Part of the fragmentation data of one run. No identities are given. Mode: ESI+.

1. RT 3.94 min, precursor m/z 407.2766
MINOR: 121.102	131.087	135.116	136.971	164.966	182.979	184.074	241.012	259.132	347.078	347.102	363.287	389.341. MAJOR: 407.276.

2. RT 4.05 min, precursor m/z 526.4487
MINOR: 136.060	177.111	459.374. MODERATE: 88.078	473.434. MAJOR: 88.112	526.444.

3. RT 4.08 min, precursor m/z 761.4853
MINOR: 163.111	179.106	184.072	203.142	576.272	632.334	688.398. MODERATE: 744.458. MAJOR: 219.174	761.484.

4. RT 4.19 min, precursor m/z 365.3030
MINOR: 88.079	88.113	88.125	121.098	153.091	185.041	203.052	244.920	305.179	346.951	347.949. MAJOR: 365.303.

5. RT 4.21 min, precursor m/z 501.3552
MINOR: 74.099	88.111	148.013	149.019	203.069	256.226	309.209	441.294. MAJOR: 501.354.

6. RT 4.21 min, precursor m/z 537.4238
MINOR: 375.307	477.872	520.135. MODERATE: 59.063	375.288. MAJOR: 537.420.

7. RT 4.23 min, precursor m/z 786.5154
MINOR: 59.062	86.101	88.114	193.122	617.299	701.405	727.232	784.049. MODERATE: 184.073. MAJOR: 786.516.

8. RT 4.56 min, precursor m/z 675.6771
MINOR: 125.002	321.315	657.526	675.672. MODERATE: 185.074	186.077	338.339	616.175. MAJOR: 184.072.

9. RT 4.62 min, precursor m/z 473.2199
MINOR: 57.072	117.009	147.116	159.019	165.030	210.991	225.067	229.003	305.034	361.096	413.264. MODERATE: 147.020	249.067	305.129	361.192	417.254	473.220. MAJOR: 417.159.

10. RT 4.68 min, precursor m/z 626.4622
MINOR: 223.051	272.212	279.115	453.135	454.123	457.406	475.420	498.405	499.416	509.187	555.400	565.247	609.432. MODERATE: 510.189	573.412	626.459. MAJOR: 433.403	566.249.

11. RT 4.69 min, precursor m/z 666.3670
MINOR: 223.051	271.205	279.114	335.177	433.153	453.121	565.246. MODERATE: 509.183. MAJOR: 621.309	666.368.

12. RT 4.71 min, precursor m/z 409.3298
MINOR: 85.103	135.079	261.187. MODERATE: 151.075	159.118	165.090	177.090	179.107	201.125	233.155	251.166	279.193	293.210	307.222	321.240	335.260	391.324. MAJOR: 409.333.

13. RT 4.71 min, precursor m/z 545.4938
MINOR: 133.104	223.054	279.232	425.222	441.393	447.420	527.492. MODERATE: 365.274	527.365	527.474. MAJOR: 485.358	545.492.

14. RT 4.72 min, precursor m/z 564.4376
MINOR: 104.107	125.001	159.079	181.025	184.072	215.144	223.052	231.076	240.098	241.066	271.207	279.115	335.175	397.062	453.120	547.346. MODERATE: 509.185. MAJOR: 564.439.

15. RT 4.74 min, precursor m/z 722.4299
MINOR: 60.083	100.112	101.117	102.092	223.051	279.114	335.177	433.155	453.122	509.184	565.247	622.314	623.317	720.119. MODERATE: 102.128	621.310. MAJOR: 722.429.

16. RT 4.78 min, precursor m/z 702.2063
MINOR: 184.073	266.998	285.010	299.062	359.029	643.293	684.564. MODERATE: 223.063	281.051	297.083	341.017	429.089	445.120	667.176. MAJOR: 355.071	371.101	644.296	702.215.

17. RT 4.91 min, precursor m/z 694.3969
MINOR: 59.063	74.107	184.071	185.072	301.148	634.410. MODERATE: 74.097. MAJOR: 579.531	694.398.

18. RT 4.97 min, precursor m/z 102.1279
MINOR: 53.004	57.074	58.068	59.903	74.100. MODERATE: 60.083. MAJOR: 60.047	102.129.

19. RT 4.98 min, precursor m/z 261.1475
MINOR: 160.001	160.042	177.047. MODERATE: 54.994	99.978	141.007	159.034	201.060	202.917. MAJOR: 98.974	140.002.

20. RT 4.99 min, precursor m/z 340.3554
MINOR: 57.075	74.065	88.076	165.069	323.171. MAJOR: 340.357.

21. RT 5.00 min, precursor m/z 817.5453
MINOR: 163.111	179.108	184.071	203.142	470.229	526.290	744.451	799.585	800.525. MODERATE: 219.174	576.271	632.331	688.396. MAJOR: 817.545.

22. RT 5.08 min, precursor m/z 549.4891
MINOR: 69.071	83.087	317.106	335.113	475.413	489.245	489.257	507.260	531.469. MAJOR: 549.487.

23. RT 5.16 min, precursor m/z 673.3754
MODERATE: 264.271. MAJOR: 184.073	655.524.

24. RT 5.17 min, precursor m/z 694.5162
MINOR: 236.239	252.231	280.261	448.780	474.465	475.468	493.481	498.480	579.536	610.395	624.406	628.402	654.412	655.420	664.980	665.478. MODERATE: 492.477. MAJOR: 694.516.

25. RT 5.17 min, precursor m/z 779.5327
MINOR: 104.106	184.073	185.075	698.527	700.543	720.471. MODERATE: 514.459	638.449. MAJOR: 697.524	779.529.

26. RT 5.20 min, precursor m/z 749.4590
MINOR: 185.072	416.183	444.215	444.232	489.275	503.291	564.479	565.477	566.478	638.476	669.461	681.559	697.522	717.496	747.064. MODERATE: 184.073	690.472. MAJOR: 749.463.

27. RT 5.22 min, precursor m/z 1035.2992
MINOR: 514.463	515.460	639.496	640.453	919.471. MODERATE: 638.451	639.456	699.534. MAJOR: 697.523	698.527	1035.297.

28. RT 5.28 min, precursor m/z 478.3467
MINOR: 391.281. MODERATE: 88.077	461.357	478.348. MAJOR: 88.112.

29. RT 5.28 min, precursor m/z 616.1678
MINOR: 498.153	581.426. MODERATE: 557.169. MAJOR: 616.176.

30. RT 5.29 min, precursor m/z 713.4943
MINOR: 104.108	125.002	162.957	185.076	186.079	486.465	500.478	530.420	530.447	541.474	666.478	684.006	701.557	702.563	703.560. MODERATE: 184.073	654.424. MAJOR: 713.495.

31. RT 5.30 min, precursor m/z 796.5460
MINOR: 146.982	280.259	500.479	518.490	612.467	613.474	613.504	723.539	725.555	737.454	793.949	793.994. MODERATE: 184.073	540.474	664.466. MAJOR: 796.546.

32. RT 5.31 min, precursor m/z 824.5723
MINOR: 540.474	588.331	641.444	641.505	641.519	664.469	718.401	723.542	724.538	726.545	739.514	765.504	765.600	806.574	807.549	821.918. MODERATE: 184.073. MAJOR: 824.578.

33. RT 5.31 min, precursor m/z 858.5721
MINOR: 59.068	86.103	279.974	283.015	675.529	700.484	723.542	723.578	724.541	725.557	800.523. MODERATE: 184.073	798.466. MAJOR: 858.580.

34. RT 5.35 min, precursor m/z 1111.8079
MINOR: 540.474	648.502	665.473	680.432	707.557	725.549	799.523	800.525	863.491	1052.271	1052.746	1081.796	1082.297	1108.757. MODERATE: 664.467	724.541. MAJOR: 723.540	1111.810.

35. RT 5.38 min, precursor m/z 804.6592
MINOR: 104.108	146.981	185.076	413.263	414.267	540.486	723.547	724.538	745.480	745.523	780.562	786.488	787.484	799.535	801.989. MODERATE: 184.073	621.480. MAJOR: 804.664.

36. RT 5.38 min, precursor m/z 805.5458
MINOR: 104.106	184.072	185.076	414.267	540.472	600.508	622.493	642.418	665.466	745.517	746.483	787.515	803.515. MODERATE: 664.461. MAJOR: 723.539	805.547.

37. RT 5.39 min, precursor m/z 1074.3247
MINOR: 540.478	541.477	665.476	720.570	721.207	723.586	725.552	1070.806. MODERATE: 664.466. MAJOR: 723.538	724.541	1074.314.

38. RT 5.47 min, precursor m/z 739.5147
MINOR: 162.955	184.073	540.475	556.451	556.504	664.467	680.494	737.121. MODERATE: 680.442. MAJOR: 739.513.

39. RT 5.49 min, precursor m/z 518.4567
MINOR: 159.063. MODERATE: 88.113	88.123	459.239. MAJOR: 262.253	381.301	500.483.

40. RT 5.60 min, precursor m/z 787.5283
MINOR: 185.077	444.219	502.330	503.292	598.491	601.517	602.517	604.490	646.481	646.511	668.433	690.484	728.450	728.490	749.562	784.961. MODERATE: 184.073. MAJOR: 787.525.

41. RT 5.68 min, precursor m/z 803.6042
MINOR: 146.981	203.142	204.146	598.492	619.468	730.468	743.463. MODERATE: 184.073	221.180	620.473	744.465	786.530. MAJOR: 219.174	220.177.

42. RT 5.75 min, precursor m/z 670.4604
MINOR: 100.113	184.073	387.191	413.322	533.383	547.366	610.324	635.294	635.518	653.537. MODERATE: 105.070	670.463. MAJOR: 653.440.

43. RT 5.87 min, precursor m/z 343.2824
MINOR: 57.072	81.071	82.067	86.098	93.069	96.084	166.064	185.079	236.239	256.263	284.298	327.078. MODERATE: 125.000	265.272	343.286. MAJOR: 184.073	264.268.

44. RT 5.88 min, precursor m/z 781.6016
MINOR: 86.098	125.000	496.340	497.343	779.037. MODERATE: 185.077. MAJOR: 184.074.

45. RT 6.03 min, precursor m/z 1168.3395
MINOR: 666.479	692.497	726.557	728.516	745.477	752.575	753.573	778.537	779.533	802.537	803.535	805.551	828.552	829.551. MODERATE: 725.557	751.570	804.551. MAJOR: 1168.330.

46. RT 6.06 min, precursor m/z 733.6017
MINOR: 125.000	187.081	523.487	545.445	674.499	731.248. MODERATE: 185.076	186.078. MAJOR: 184.073	733.597.

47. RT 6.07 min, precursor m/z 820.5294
MINOR: 146.981	162.955	184.073	185.079	198.089	599.508	621.487	637.457	745.473	804.563. MODERATE: 761.451. MAJOR: 820.526.

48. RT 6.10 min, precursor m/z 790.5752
MINOR: 86.097	404.389	585.486	605.542	693.495	719.605	731.509	752.574	778.540. MODERATE: 369.352	568.499	607.468	692.488	732.552	751.574. MAJOR: 184.073	649.518	731.462.

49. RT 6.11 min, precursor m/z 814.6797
MINOR: 86.097	124.999	198.090	550.330	600.504	621.483	622.479	627.530	628.538	629.546	673.516	743.601	754.505	755.489	806.566. MODERATE: 184.073	756.551. MAJOR: 814.678.

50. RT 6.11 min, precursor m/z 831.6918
MINOR: 124.999	185.076	646.485	647.493	732.556	744.552	771.492	828.860	829.893. MODERATE: 648.493	772.486. MAJOR: 184.073	831.692.

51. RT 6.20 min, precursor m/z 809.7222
MINOR: 125.000	187.080	806.974. MODERATE: 185.076	186.078. MAJOR: 184.074.

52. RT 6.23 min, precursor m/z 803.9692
MINOR: 86.098	146.982	185.077	313.272	489.236	548.311	579.537	599.501	623.500	782.570	783.570	801.953	802.004. MODERATE: 184.073. MAJOR: 621.485	745.476.

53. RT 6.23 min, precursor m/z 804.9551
MINOR: 86.098	313.275	489.237	599.504	600.505	717.590	744.092	782.572	802.943. MODERATE: 146.981	184.073. MAJOR: 621.483	622.487	745.475	746.480.

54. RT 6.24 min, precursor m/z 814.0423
MINOR: 125.000	185.076	346.015	479.333	526.331	527.325	550.324	599.492	600.500	649.922	685.919	686.426	786.439. MODERATE: 184.073	478.329	629.553	673.516. MAJOR: 814.043.

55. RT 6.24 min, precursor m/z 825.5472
MINOR: 185.074	809.541. MODERATE: 478.327	807.649. MAJOR: 184.072.

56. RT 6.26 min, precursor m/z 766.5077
MINOR: 580.536	581.540	623.502	758.569	764.101. MODERATE: 624.506. MAJOR: 184.073	625.510.

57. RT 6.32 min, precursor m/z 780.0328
MINOR: 86.098	125.001	465.238	478.329	524.311	758.568	759.571	760.574	778.037	780.044. MODERATE: 146.981	184.073	575.503. MAJOR: 597.484	721.477.

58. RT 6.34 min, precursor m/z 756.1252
MINOR: 124.999	185.075. MAJOR: 184.072.

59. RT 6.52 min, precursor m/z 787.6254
MINOR: 125.000	187.080	785.052. MODERATE: 185.076	186.078. MAJOR: 184.073.

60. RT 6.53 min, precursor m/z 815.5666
MINOR: 185.078	186.078	478.328	502.327	504.343	506.358	524.312	526.332	528.343	601.517	625.518	630.550	674.940	687.438	756.503	812.921. MODERATE: 184.073. MAJOR: 815.561.

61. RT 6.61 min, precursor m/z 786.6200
MINOR: 86.097	124.999	784.058. MODERATE: 185.076	186.077. MAJOR: 184.073.

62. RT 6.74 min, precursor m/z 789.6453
MINOR: 124.999	185.075	186.077	187.079	385.271	419.301	578.527	604.537	605.557	607.504	730.482	731.495	746.489	771.630	787.120. MODERATE: 184.072	437.312. MAJOR: 789.637.

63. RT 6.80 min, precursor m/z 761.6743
MINOR: 86.098	125.000	184.790	184.957	496.339	497.342	505.346	578.522. MODERATE: 185.075	759.139. MAJOR: 184.073.

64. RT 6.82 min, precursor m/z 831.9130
MINOR: 124.998	146.980	185.077	578.525	600.520	648.507	648.571	724.504	772.510	772.563	773.572	808.588	811.617	829.916. MODERATE: 627.532. MAJOR: 184.073	649.513	773.505.

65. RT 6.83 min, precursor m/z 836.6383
MINOR: 125.000	833.907. MODERATE: 185.076	186.077. MAJOR: 184.073.

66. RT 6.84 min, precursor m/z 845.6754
MINOR: 86.098	185.077	186.077	198.089	662.522	673.514	758.563	762.589	774.599	787.597	834.599	836.608. MODERATE: 184.073. MAJOR: 845.671.

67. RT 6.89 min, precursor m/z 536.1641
MINOR: 73.049	149.044	207.032	221.085	223.065	265.017	283.030	297.080	344.977. MODERATE: 147.066	299.061	326.967	341.018	415.037	503.107	519.139. MAJOR: 281.051	536.167.

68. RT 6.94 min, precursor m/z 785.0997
MINOR: 125.000	783.038. MODERATE: 185.077. MAJOR: 184.073.

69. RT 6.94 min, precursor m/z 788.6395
MINOR: 86.098	125.000	525.374	526.377	786.068	786.598. MODERATE: 186.077. MAJOR: 184.073	185.075.

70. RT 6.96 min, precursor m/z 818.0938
MINOR: 503.334	507.367	527.331	533.300	603.529	604.531	665.963	675.452	758.529	759.528	760.584. MODERATE: 502.329	506.362	526.327	633.584	675.938	677.551. MAJOR: 184.073.

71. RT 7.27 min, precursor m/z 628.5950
MINOR: 215.147	223.054	241.063	250.252	252.268	271.207	279.113	280.263	282.277	343.086	415.251	593.501	598.594	611.536. MODERATE: 262.253	264.268	610.589. MAJOR: 628.601.

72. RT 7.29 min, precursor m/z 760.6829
MINOR: 86.098	125.000	742.631	758.187. MODERATE: 185.076. MAJOR: 184.073.

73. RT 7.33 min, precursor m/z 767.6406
MINOR: 185.076	186.077	253.258	262.254	296.294	327.290	378.273	389.304	390.305	390.321	612.537	626.540	627.544	708.495	708.568. MODERATE: 184.073	579.535. MAJOR: 767.637.

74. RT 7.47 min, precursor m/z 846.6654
MINOR: 787.549. MAJOR: 184.073	788.616.

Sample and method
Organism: Homo sapiens
Preparation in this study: Serum lipid extraction.
This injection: clinical group: secondary progressive multiple sclerosis; material: serum; method: LC-QTOF positive mode
Title: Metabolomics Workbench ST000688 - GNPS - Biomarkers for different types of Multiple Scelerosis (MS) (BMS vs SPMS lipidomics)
